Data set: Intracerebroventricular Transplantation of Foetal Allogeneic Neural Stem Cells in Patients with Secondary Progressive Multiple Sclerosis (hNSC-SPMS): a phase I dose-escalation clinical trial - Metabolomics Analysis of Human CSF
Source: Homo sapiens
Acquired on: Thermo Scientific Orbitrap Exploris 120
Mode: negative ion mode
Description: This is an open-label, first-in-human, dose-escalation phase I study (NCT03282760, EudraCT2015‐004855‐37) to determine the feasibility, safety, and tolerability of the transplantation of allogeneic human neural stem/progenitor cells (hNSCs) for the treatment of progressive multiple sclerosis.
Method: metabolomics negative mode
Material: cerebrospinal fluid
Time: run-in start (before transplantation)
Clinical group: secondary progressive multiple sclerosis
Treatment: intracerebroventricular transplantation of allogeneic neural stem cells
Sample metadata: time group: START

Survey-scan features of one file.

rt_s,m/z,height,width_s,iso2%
198,301.0411,2.6e5,1,-
198,317.0549,2.4e5,2,-
198,118.0159,1.9e5,3,-
198,103.0037,1.7e5,4,-
198,359.0839,1.5e5,2,-
198,823.1660,1.3e5,2,-
198,93.0014,5.6e5,2,-
198,804.1063,5.6e5,3,-
198,299.0265,5.4e5,2,-
198,116.9725,3.0e5,2,-
198,125.9002,2.4e5,13,-
198,156.9447,2.3e5,4,-
198,641.1072,2.1e5,2,-
198,285.0831,2.0e5,1,-
198,653.1599,2.0e5,3,-
198,161.0456,1.7e5,4,-
198,243.0534,1.5e5,2,-
198,66.0098,1.4e5,7,-
198,807.1014,1.4e5,2,-
198,387.0973,1.1e6,2,-
198,669.1206,1.0e6,2,32
198,299.0988,7.8e5,2,-
198,795.1474,7.7e5,2,78
198,669.1750,7.4e5,2,25
198,150.0092,6.5e5,2,-
198,277.0514,6.0e5,2,-
198,119.9470,4.4e5,2,-
198,579.0700,4.4e5,2,34
198,136.8631,4.4e5,2,-
198,897.1539,4.2e5,3,-
198,316.0574,2.8e5,2,-
198,99.9257,2.5e5,2,-
198,512.3617,2.4e5,3,-
198,337.2359,2.4e5,2,-
198,226.0616,2.3e5,2,-
198,135.9710,2.1e5,5,-
198,167.8367,2.1e5,3,-
198,735.1443,2.1e5,2,-
198,667.1415,1.6e5,2,-
198,702.5974,1.4e5,3,-
198,160.9375,1.3e5,5,-
198,169.8339,1.3e5,3,-
198,276.0538,1.2e5,2,-
198,698.1659,1.2e5,2,-
199,132.8679,1.1e6,13,-
199,80.9169,5.5e5,15,-
199,419.1514,4.3e5,2,-
199,351.2516,2.9e5,2,-
199,652.1594,2.7e5,2,-
199,599.5440,2.6e5,2,-
199,959.1506,1.9e5,3,-
199,112.9993,1.6e5,3,-
199,737.1418,1.4e5,3,-
199,534.3541,1.3e5,3,-
199,93.0189,1.2e6,2,-
199,118.9328,4.9e5,2,-
199,134.8661,4.7e5,5,-
199,433.0664,3.9e5,2,-
199,448.0639,3.1e5,2,-
199,473.3852,2.3e5,2,-
199,146.9660,2.0e5,2,-
199,161.9136,1.9e5,3,-
199,365.1641,1.8e5,3,-
199,147.9588,1.4e5,1,-
199,340.2031,1.1e5,6,-
199,269.2486,4.2e5,4,-
199,685.1153,3.9e5,1,-
199,463.0956,3.7e5,2,-
199,501.0865,1.2e5,2,-
199,301.0058,8.5e5,2,-
199,581.1404,7.1e5,2,27
199,519.1035,6.6e5,1,-
199,523.0622,5.2e5,2,36
199,527.0880,3.9e5,1,-
199,520.1038,3.8e5,1,-
199,491.0903,2.9e5,2,-
199,302.0053,1.1e5,2,-
200,78.9189,5.6e5,13,-
200,216.8538,4.3e5,3,-
200,597.0995,3.0e5,3,-
200,136.8632,2.5e5,2,-
200,635.0740,2.4e5,4,-
200,952.1259,1.6e5,2,-
200,217.8538,1.5e5,1,-
200,118.9183,1.4e5,4,-
200,425.0715,1.0e5,1,-
200,368.2653,8.0e4,2,-
200,658.0972,3.2e5,3,36
200,126.9647,6.2e5,12,-
200,221.1214,2.9e5,2,-
200,172.9579,1.2e5,1,-
200,147.0187,7.2e4,8,-
201,595.1018,9.5e5,2,-
201,824.1456,4.4e5,2,44
201,93.0206,1.6e5,5,-
201,391.3148,1.5e5,1,-
201,367.2433,1.3e5,2,-
201,376.2972,1.0e5,2,-
201,587.3392,6.0e5,4,-
201,627.5572,3.4e5,1,-
201,678.5525,2.3e5,4,-
201,158.8709,8.9e4,1,-
201,465.3070,7.1e4,2,-
201,257.1759,6.9e4,2,-
201,473.3852,2.7e5,3,-
201,680.5496,9.4e4,1,-
201,163.0398,7.6e4,1,-
201,561.3648,7.5e4,2,-
201,149.0608,7.1e4,4,-
201,785.6702,9.5e4,3,-
201,639.5576,9.4e4,2,-
201,590.3385,9.2e4,4,-
202,613.5414,3.3e5,3,-
202,837.1857,3.3e5,5,-
202,582.1046,3.2e5,3,-
202,701.5942,3.0e5,3,-
202,533.3519,2.7e5,3,-
202,817.1776,2.3e5,5,-
202,683.5832,2.3e5,2,-
202,455.2316,1.9e5,2,-
202,583.1009,1.8e5,3,-
202,611.3837,1.3e5,2,-
202,281.2487,1.1e5,4,-
202,535.4028,8.6e4,3,-
202,804.1613,7.5e4,2,-
202,585.5100,7.2e4,2,-
202,283.2642,9.7e5,2,-
202,617.4823,2.5e5,2,-
202,474.3884,8.9e4,4,-
202,831.6928,7.1e4,1,-
202,729.5529,9.2e4,2,-
202,873.6498,8.8e4,2,-
202,599.5261,7.7e4,2,-
202,477.2891,2.1e5,3,-
202,641.5730,2.1e5,2,-
202,614.5447,1.4e5,3,-
202,163.0399,7.3e4,2,-
202,584.1017,6.8e4,3,-
202,611.5254,6.4e4,2,-
202,507.3692,6.1e4,3,-
203,815.1787,4.4e5,5,-
203,822.1661,3.3e5,2,46
203,679.5461,1.7e5,4,-
203,293.1793,9.8e4,3,-
203,806.1043,8.8e4,2,-
203,309.1743,8.4e4,5,-
203,279.1638,7.6e4,2,-
203,803.1601,7.5e4,8,-
203,653.0719,6.8e4,3,-
203,241.2174,6.8e4,5,-
203,524.0804,6.7e4,3,-
203,567.0885,6.7e4,2,-
203,795.1473,1.2e6,1,70
203,821.1165,7.4e5,2,45
203,857.0929,5.7e5,1,67
203,677.5498,5.1e5,2,-
203,443.2420,4.1e5,4,-
203,371.0657,2.4e5,2,-
203,569.3286,2.0e5,2,-
203,653.4594,1.7e5,1,-
203,93.0206,1.7e5,5,-
203,884.1119,1.6e5,1,50
203,445.2391,1.6e5,4,-
203,731.0667,1.2e5,3,50
203,877.1059,6.1e4,2,-
203,92.9280,2.4e5,3,-
203,838.1857,1.4e5,5,-
203,671.1182,9.3e4,1,-
203,172.9580,8.1e4,2,-
204,136.8632,2.2e5,1,-
204,746.1683,5.4e5,3,-
204,612.1333,8.2e4,4,-
204,729.1777,3.3e5,4,41
204,365.2465,2.9e5,23,-
204,669.2987,7.0e4,3,-
204,126.9646,5.7e5,1,-
204,653.0887,1.4e5,4,-
204,221.0668,6.7e4,2,-
204,311.0994,6.6e4,2,-
205,126.9050,4.1e5,2,-
205,951.1250,2.7e5,4,69
205,136.8632,2.2e5,2,-
205,654.0886,6.9e4,4,-
205,269.2486,2.9e5,2,-
205,872.1104,1.1e5,3,-
205,787.1084,6.3e4,3,-
206,123.9021,5.2e5,4,-
206,78.9189,4.7e5,5,-
206,160.9374,8.1e4,5,-
206,655.0852,6.2e4,5,-
206,861.0744,3.3e5,3,62
206,825.1422,1.2e5,1,47
206,201.9061,1.2e5,15,-
206,873.1079,1.1e5,4,49
206,146.0346,9.6e4,8,-
207,120.0316,3.0e5,4,-
207,611.0967,1.7e5,2,-
207,737.1235,1.4e5,2,93
207,929.1327,9.6e5,3,93
207,803.1061,7.6e5,3,46
207,933.1290,3.9e5,3,-
207,821.1162,1.9e5,2,-
207,959.1503,1.1e5,6,-
207,731.0666,1.1e5,3,-
207,835.1322,1.1e5,2,71
207,935.1271,9.3e4,2,-
207,824.1149,6.3e4,2,-
207,857.0928,2.6e5,2,98
207,555.0804,2.2e5,2,61
207,898.1532,1.1e5,4,-
207,565.1088,6.7e4,1,-
207,366.2218,6.4e4,6,-
208,519.1036,8.3e5,2,22
208,579.1248,4.7e5,2,25
208,403.0920,2.2e5,2,-
208,447.0641,2.1e5,2,-
208,475.1318,2.0e5,2,-
208,511.1084,9.9e4,1,-
208,513.1053,6.1e4,1,-
208,535.1528,1.0e5,1,-
208,155.0018,4.4e5,6,-
208,705.0972,9.1e4,2,-
208,372.0653,7.5e4,3,-
208,746.1683,7.4e4,4,-
208,795.1470,8.3e5,2,83
208,822.1662,2.7e5,2,48
208,180.0336,1.1e5,14,-
208,794.1684,8.6e4,5,-
208,168.9894,7.1e4,15,-
208,241.0390,7.1e4,2,-
208,820.1906,6.4e4,2,-
209,392.3094,9.9e4,10,-
209,425.0710,8.5e4,11,-
209,877.1053,8.3e4,2,66
209,647.1099,6.9e4,11,-
209,248.0800,2.7e5,19,-
209,371.0659,2.5e5,4,-
209,368.2657,1.8e5,13,-
209,667.1414,1.7e5,6,-
209,83.0251,1.3e5,1,-
209,793.1679,1.3e5,5,-
209,536.3809,1.1e5,9,-
209,155.8657,7.2e4,7,-
210,78.9189,4.3e5,2,-
210,781.0941,8.8e4,4,-
210,782.0942,7.8e4,2,-
210,295.2643,7.4e4,2,-
210,746.1181,7.3e4,2,-
210,367.2618,8.1e5,15,-
210,126.9050,4.7e5,5,-
210,161.9136,1.9e5,16,-
210,783.0913,8.7e4,4,-
210,299.0265,2.8e5,4,-
211,449.2945,7.1e4,4,-
211,300.0259,7.0e4,4,-
211,932.1308,5.4e5,7,-
211,956.1512,2.7e5,6,67
211,934.1286,1.9e5,7,-
211,126.9359,6.6e4,15,-
212,136.8632,2.7e5,6,-
212,373.0452,2.9e5,3,-
212,879.0850,1.1e5,2,66
212,448.0639,7.5e4,3,-
212,74.9907,6.1e4,3,-
212,761.1497,3.6e5,2,45
212,824.1453,3.5e5,2,60
212,803.1602,2.9e5,4,-
212,283.0315,2.1e5,2,-
212,93.0206,1.4e5,9,-
212,225.0077,8.3e4,2,-
213,805.1583,1.6e5,4,-
213,947.1998,1.5e5,5,-
213,119.9470,1.5e5,17,-
213,524.1117,1.1e5,15,-
213,222.1249,8.4e4,13,-
214,497.0928,1.1e6,24,53
214,795.1469,2.9e5,3,69
214,968.2240,2.1e5,4,55
214,366.2498,6.7e4,11,-
214,341.1740,5.7e5,11,-
214,149.0096,5.7e5,4,-
214,80.9169,4.4e5,7,-
214,126.9050,4.3e5,6,-
214,669.1207,2.4e5,3,-
214,366.2225,1.0e5,4,-
214,579.0702,9.4e4,3,-
214,74.9907,8.5e4,3,-
214,171.8317,6.8e4,8,-
214,146.9660,6.6e4,10,-
214,733.1648,6.5e4,4,-
214,951.2340,7.8e4,6,65
214,349.0551,6.1e4,15,-
215,857.0927,5.7e5,2,83
215,821.1165,2.6e5,2,40
215,884.1112,1.1e5,2,64
215,759.1709,7.2e4,3,-
215,731.0667,7.8e4,2,-
215,130.9573,6.2e4,13,-
215,149.0096,5.6e5,2,-
215,366.2686,4.2e5,13,-
215,735.1440,3.3e5,2,72
215,371.0658,2.4e5,2,16
215,343.1710,2.3e5,9,-
215,423.0740,1.6e5,19,-
215,157.1234,7.8e4,4,-
215,449.3403,1.1e5,3,35
215,389.0764,6.7e4,3,-
216,474.3881,9.5e4,5,-
216,855.1134,6.6e4,3,-
216,371.1382,7.9e4,10,-
216,306.2012,6.5e4,16,-
216,872.1090,6.4e4,5,-
216,836.1324,6.6e4,2,-
217,80.9168,4.2e5,2,-
217,94.9808,1.3e5,18,-
217,523.0622,9.1e4,3,-
217,862.0762,8.1e4,3,-
217,261.9846,7.6e4,4,-
217,256.8463,2.1e5,8,-
217,174.8871,1.7e5,16,-
217,295.2642,1.2e5,3,-
217,160.8694,7.5e4,4,-
217,655.1235,6.1e4,3,-
217,748.1485,9.2e5,2,44
217,685.1517,6.3e5,2,39
217,803.0866,3.5e5,2,65
217,667.1410,2.8e5,2,39
217,214.8593,8.3e4,6,-
217,112.0041,7.9e4,4,-
218,505.0512,2.8e5,2,30
218,806.1347,5.2e5,4,70
218,861.0734,1.1e5,2,-
218,863.0734,9.1e4,2,-
218,113.9914,7.4e4,1,-
218,257.9392,6.1e4,2,-
218,810.1325,9.0e4,2,-
218,84.9931,8.4e4,4,-
218,194.9058,7.8e4,4,-
218,162.8662,7.6e4,3,-
218,134.8649,7.0e5,18,-
218,158.8710,3.5e5,9,-
218,169.8336,2.4e5,9,-
219,136.8917,7.8e5,13,-
219,118.9183,7.5e5,5,-
219,126.9050,4.6e5,7,-
219,136.8632,3.6e5,10,-
219,127.8973,3.3e5,11,-
219,92.9280,2.8e5,5,-
219,167.8367,2.1e5,13,-
219,171.8319,9.3e4,3,-
219,149.0609,7.2e4,2,-
219,141.0169,1.2e6,14,-
219,125.9003,8.3e5,14,-
219,125.8991,6.1e5,7,-
219,134.8661,4.2e5,9,-
219,574.1279,1.5e5,1,-
219,873.1070,1.1e5,2,-
219,672.1185,6.0e5,1,-
219,732.1171,4.3e5,2,-
219,731.0663,1.8e5,2,-
219,835.1318,1.4e5,1,-
219,655.0683,1.2e5,1,-
219,153.8686,8.2e4,4,-
219,879.0855,5.9e5,2,-
219,857.0925,4.1e5,2,94
219,114.9493,1.6e5,6,-
220,824.1456,1.1e6,2,54
220,114.9362,8.8e5,6,-
220,226.0616,5.0e5,3,-
220,761.1495,4.9e5,2,42
220,821.1162,4.2e5,2,-
220,731.1211,3.2e5,2,-
220,804.1061,3.2e5,1,-
220,147.9465,1.5e5,1,-
220,82.9541,1.3e5,4,-
220,445.2393,1.3e5,2,-
220,653.4588,1.2e5,2,-
220,653.0886,9.7e4,1,-
220,880.0860,5.7e5,2,62
220,321.0628,4.4e5,3,-
220,226.0654,3.8e5,3,-
220,599.0602,3.3e5,1,-
220,801.1973,3.2e5,3,-
220,677.5496,2.8e5,2,-
220,753.1026,2.4e5,2,-
220,581.0500,2.3e5,2,-
220,576.1612,1.9e5,2,-
220,298.0463,1.2e6,3,-
220,243.0533,9.0e5,3,-
220,579.1611,7.8e5,3,-
220,241.0391,7.6e5,3,-
220,74.9908,5.9e5,3,-
220,580.1612,5.9e5,2,-
220,365.1640,5.4e5,5,-
220,173.0251,4.3e5,3,-
220,443.2423,4.1e5,4,-
220,247.0438,3.3e5,3,-
220,317.0724,3.2e5,3,-
220,594.3757,2.3e5,4,-
220,160.8680,2.3e5,4,-
